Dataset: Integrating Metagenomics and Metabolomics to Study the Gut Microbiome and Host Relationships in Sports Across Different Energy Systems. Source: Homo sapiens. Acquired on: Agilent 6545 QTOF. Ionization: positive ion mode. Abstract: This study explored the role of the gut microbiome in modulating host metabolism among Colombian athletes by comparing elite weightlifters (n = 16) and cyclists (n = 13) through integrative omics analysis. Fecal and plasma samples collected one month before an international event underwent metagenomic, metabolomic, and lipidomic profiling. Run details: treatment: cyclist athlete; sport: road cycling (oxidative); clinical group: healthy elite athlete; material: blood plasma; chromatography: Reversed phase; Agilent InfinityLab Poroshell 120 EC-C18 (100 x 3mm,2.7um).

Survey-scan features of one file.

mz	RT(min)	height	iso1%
520.333	4.32	5.3e3	-
416.250	4.32	1.5e3	-
503.307	4.32	1.4e3	-
353.268	4.33	1.6e3	-
114.056	4.35	1.9e3	-
71.950	4.42	2.2e3	-
113.964	4.43	9.0e3	-
72.954	4.43	8.4e3	-
246.862	4.43	3.5e3	-
100.949	4.43	2.9e3	-
208.883	4.43	1.5e3	-
140.069	4.43	1.4e3	-
99.967	4.45	4.8e3	-
87.924	4.45	3.2e3	-
91.955	4.45	2.0e3	-
318.792	4.45	1.9e3	-
170.913	4.45	1.6e3	-
396.965	4.45	1.4e3	-
55.935	4.47	9.1e3	-
172.862	4.47	3.1e3	-
218.867	4.47	2.7e3	-
177.864	4.47	1.5e3	-
115.943	4.47	1.5e3	-
190.872	4.48	3.8e3	-
118.943	4.48	1.6e3	-
334.835	4.48	1.4e3	-
453.344	4.50	9.1e3	28
70.942	4.50	6.9e3	-
564.360	4.50	5.0e3	-
97.953	4.50	4.1e3	-
71.940	4.50	4.0e3	-
88.952	4.50	3.4e3	-
89.940	4.50	3.2e3	-
179.881	4.50	2.2e3	-
88.942	4.50	2.0e3	-
81.947	4.50	1.8e3	-
109.101	4.52	9.5e3	7
56.942	4.52	2.7e3	-
90.966	4.52	2.4e3	-
71.929	4.53	7.3e3	-
106.942	4.53	6.9e3	-
146.060	4.53	4.2e3	-
79.942	4.53	1.5e3	-
117.935	4.55	2.2e3	-
460.274	4.55	2.0e3	-
161.869	4.55	1.7e3	-
86.937	4.57	1.9e3	-
116.973	4.57	1.4e3	-
160.075	4.62	2.3e3	-
118.065	4.62	1.6e3	-
102.091	4.62	1.5e3	-
90.903	4.62	1.4e3	-
128.950	4.63	1.7e3	-
103.940	4.63	1.4e3	-
608.386	4.66	4.1e3	-
566.428	4.68	5.1e3	51
120.081	4.68	1.5e3	-
239.092	4.71	6.4e3	-
193.086	4.71	6.0e3	-
179.071	4.71	4.5e3	-
165.055	4.71	1.6e3	-
959.963	4.75	1.4e3	-
105.070	4.75	1.3e3	-
504.303	4.76	1.9e3	-
206.917	4.76	1.7e3	-
100.947	4.76	1.3e3	-
77.941	4.76	1.3e3	-
149.045	4.80	4.0e3	-
151.024	4.81	2.7e3	-
652.412	4.81	2.3e3	-
97.008	4.83	2.0e3	-
302.197	4.83	1.8e3	-
131.974	4.85	1.3e3	-
102.947	4.93	1.6e3	-
548.329	4.95	4.0e3	-
103.054	4.99	4.7e3	-
131.049	4.99	3.0e3	-
77.039	4.99	2.0e3	-
679.512	5.01	5.7e3	-
114.091	5.01	1.5e3	-
453.344	5.01	1.3e3	-
592.355	5.11	5.0e3	-
444.243	5.13	2.7e3	-
102.013	5.18	1.5e3	-
197.081	5.18	1.4e3	-
396.802	5.24	2.1e3	-
114.091	5.24	1.3e3	-
636.381	5.26	5.2e3	30
103.055	5.28	2.3e3	-
100.956	5.29	1.6e3	-
73.938	5.32	1.3e3	-
488.270	5.34	3.3e3	-
119.089	5.34	1.4e3	-
680.406	5.39	2.5e3	-
222.112	5.41	1.6e3	25
122.055	5.44	1.4e3	-
227.128	5.46	3.3e3	-
285.124	5.52	7.8e3	-
286.131	5.52	6.2e3	-
584.262	5.52	5.8e3	-
583.256	5.52	5.5e3	-
293.139	5.52	5.2e3	-
568.244	5.52	5.2e3	-
532.296	5.52	5.1e3	-
279.142	5.52	3.1e3	-
287.138	5.54	4.3e3	-
67.998	5.61	1.7e3	-
132.066	5.61	1.7e3	-
87.924	5.64	2.3e3	-
102.013	5.65	1.5e3	-
576.323	5.69	5.9e3	-
149.023	5.69	1.3e3	-
243.006	5.74	1.4e3	-
620.350	5.82	6.2e3	33
664.375	5.95	3.6e3	39
331.205	5.95	2.6e3	-
310.202	5.97	8.1e3	21
101.940	5.97	1.4e3	-
347.222	5.97	1.4e3	-
299.138	6.03	1.9e3	-
135.117	6.03	1.3e3	-
708.399	6.08	1.8e3	-
595.349	6.15	2.9e3	-
119.089	6.17	1.6e3	-
130.065	6.20	4.4e3	-
615.243	6.22	3.8e3	-
255.211	6.23	2.3e3	-
273.222	6.23	2.0e3	-
102.013	6.23	1.7e3	-
299.139	6.23	1.4e3	-
464.218	6.27	1.5e3	-
132.066	6.28	1.5e3	-
251.127	6.30	2.3e3	-
121.065	6.31	5.0e3	-
327.196	6.31	4.4e3	-
345.205	6.31	2.5e3	-
269.190	6.31	1.6e3	-
147.117	6.31	1.4e3	-
145.102	6.31	1.4e3	-
229.144	6.33	7.8e3	-
89.940	6.33	2.1e3	-
144.102	6.33	1.8e3	-
255.211	6.35	4.2e3	17
361.201	6.36	4.5e3	-
77.941	6.41	1.9e3	-
222.113	6.41	1.3e3	-
312.217	6.43	1.3e3	-
647.271	6.46	2.4e3	-
97.952	6.50	1.7e3	-
122.054	6.50	1.3e3	-
93.984	6.51	1.7e3	-
151.076	6.53	2.5e3	-
346.009	6.55	1.8e3	-
312.217	6.56	4.9e3	-
194.118	6.58	4.4e3	-
223.151	6.64	1.3e3	-
221.191	6.66	3.3e3	-
330.228	6.66	1.8e3	-
67.998	6.68	1.3e3	-
117.935	6.71	1.7e3	-
312.218	6.73	6.0e3	-
195.102	6.78	1.4e3	-
302.233	6.79	2.2e3	-
314.233	6.79	2.1e3	-
414.336	6.81	2.9e3	-
157.050	6.83	2.7e3	-
299.110	6.84	2.1e3	-
118.097	6.88	1.3e3	-
270.281	6.91	1.8e3	-
102.091	6.93	1.5e3	-
346.010	6.99	1.6e3	-
229.170	6.99	1.5e3	-
253.195	7.01	6.7e3	-
464.119	7.01	3.5e3	27
113.964	7.01	3.2e3	-
119.087	7.01	2.0e3	-
505.146	7.01	2.0e3	-
145.101	7.01	2.0e3	-
270.198	7.01	1.8e3	-
209.154	7.01	1.6e3	-
351.162	7.01	1.6e3	-
121.101	7.01	1.5e3	-
423.092	7.01	1.4e3	-
135.116	7.01	1.3e3	-
85.945	7.04	2.2e3	-
314.253	7.07	1.7e3	-
109.101	7.09	3.0e3	-
355.264	7.16	1.5e3	-
222.113	7.16	1.3e3	-
601.267	7.16	1.3e3	56
198.186	7.17	4.5e3	-
226.181	7.17	3.7e3	-
181.159	7.17	1.7e3	-
95.086	7.17	1.5e3	-
163.149	7.17	1.4e3	-
151.076	7.19	7.9e3	-
266.173	7.19	2.1e3	-
255.159	7.24	6.2e3	-
358.259	7.26	3.4e3	30
87.924	7.27	1.4e3	-
